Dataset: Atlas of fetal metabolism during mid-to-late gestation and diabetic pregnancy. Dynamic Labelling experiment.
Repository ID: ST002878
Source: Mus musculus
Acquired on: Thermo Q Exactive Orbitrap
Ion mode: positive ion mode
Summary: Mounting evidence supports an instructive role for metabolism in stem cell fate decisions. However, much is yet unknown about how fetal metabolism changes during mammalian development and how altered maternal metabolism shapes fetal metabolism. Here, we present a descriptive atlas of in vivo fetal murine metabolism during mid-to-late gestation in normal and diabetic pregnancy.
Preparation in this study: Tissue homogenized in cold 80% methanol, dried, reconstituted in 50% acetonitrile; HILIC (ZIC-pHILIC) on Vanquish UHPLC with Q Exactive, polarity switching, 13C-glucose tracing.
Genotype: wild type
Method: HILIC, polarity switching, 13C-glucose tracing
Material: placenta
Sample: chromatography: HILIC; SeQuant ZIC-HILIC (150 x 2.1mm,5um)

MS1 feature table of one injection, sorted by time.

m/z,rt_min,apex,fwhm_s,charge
175.0002,22.05,4.0e3,262,-
99.0443,22.05,3.4e3,136,-
89.0713,22.05,3.2e3,53,-
354.2093,22.05,2.8e3,40,-
169.1334,22.05,2.8e3,20,-
554.8142,22.11,1.0e4,222,-
572.8253,22.11,7.0e3,165,-
88.0397,22.11,5.5e3,155,-
188.0243,22.11,3.9e3,46,-
315.0789,22.11,3.3e3,36,-
415.9132,22.11,3.2e3,13,-
104.0708,22.16,9.4e4,207,-
88.0761,22.16,7.7e4,20,-
311.9441,22.16,5.9e4,172,-
214.0985,22.16,5.0e4,416,-
293.9335,22.16,2.3e4,175,-
375.9363,22.16,2.0e4,306,-
453.8704,22.16,1.6e4,169,-
163.0292,22.16,1.4e4,245,-
156.9866,22.16,1.3e4,155,-
277.9568,22.16,1.2e4,168,-
312.9436,22.16,9.3e3,172,-
431.8898,22.16,6.7e3,142,-
195.9824,22.16,6.5e3,259,-
538.8380,22.16,6.3e3,256,-
810.7387,22.16,5.1e3,232,-
212.1175,22.16,4.5e3,145,-
449.8997,22.16,4.0e3,13,-
294.9176,22.16,3.5e3,152,-
493.8637,22.16,3.3e3,30,-
392.9206,22.16,3.2e3,49,-
532.8324,22.16,3.1e3,56,-
295.9302,22.16,3.1e3,43,-
120.0236,22.22,9.9e4,26,-
174.0007,22.22,7.4e4,235,-
197.0167,22.22,5.7e4,259,-
352.9203,22.22,4.8e4,296,-
102.0133,22.22,4.5e4,314,-
257.9671,22.22,2.9e4,276,-
378.8994,22.22,2.6e4,292,-
251.9776,22.22,1.6e4,225,-
180.0025,22.22,1.4e4,162,-
346.9811,22.22,9.6e3,155,-
335.9438,22.22,7.4e3,162,-
212.0751,22.22,6.7e3,50,-
162.0451,22.22,6.4e3,182,-
394.8756,22.22,5.7e3,248,-
315.9281,22.22,5.3e3,155,-
368.8942,22.22,4.9e3,222,-
373.9442,22.22,4.5e3,83,-
132.1018,22.22,4.1e3,427,-
269.0041,22.22,3.7e3,80,-
175.9973,22.22,3.1e3,33,-
313.9329,22.22,3.0e3,109,-
250.9937,22.27,1.9e4,172,-
96.0239,22.27,1.2e4,225,-
174.9847,22.27,9.1e3,205,-
78.0135,22.27,7.7e3,192,-
313.9409,22.27,6.2e3,96,-
222.9629,22.27,3.8e3,155,-
573.8191,22.27,3.4e3,103,-
282.9246,22.27,3.3e3,83,-
85.0652,22.27,2.9e3,16,-
182.0845,22.27,2.5e3,43,-
212.0781,22.33,1.1e4,251,-
178.9686,22.33,8.4e3,199,-
199.9969,22.33,6.5e3,269,-
215.0158,22.33,5.4e3,129,-
393.9050,22.33,5.3e3,162,-
120.0808,22.33,2.6e3,26,-
234.9671,22.38,1.1e4,175,-
235.9641,22.38,8.4e3,172,-
278.9405,22.38,7.4e3,169,-
139.0292,22.38,7.3e3,159,-
360.9014,22.38,6.6e3,195,-
454.8552,22.38,5.3e3,175,-
242.1575,22.38,5.1e3,400,-
126.0548,22.38,5.0e3,90,-
367.9104,22.38,4.4e3,159,-
232.0400,22.38,4.1e3,178,-
122.0028,22.38,3.6e3,53,-
264.1586,22.38,3.4e3,93,-
691.7908,22.38,3.2e3,37,-
149.1323,22.38,3.2e3,46,-
240.9428,22.38,2.5e3,23,-
119.0396,22.44,7.0e4,259,-
136.0214,22.44,5.6e4,27,-
121.0189,22.44,1.9e4,169,-
199.9801,22.44,1.1e4,212,-
260.9425,22.44,7.5e3,162,-
536.1635,22.44,6.8e3,590,-
95.0399,22.44,4.6e3,99,-
238.9348,22.44,4.1e3,50,-
165.0084,22.44,3.8e3,33,-
124.0505,22.44,3.6e3,135,-
472.8660,22.44,3.5e3,46,-
152.0703,22.44,3.1e3,40,-
158.0962,22.44,3.0e3,30,-
275.9562,22.44,2.8e3,24,-
275.9429,22.49,9.1e3,296,-
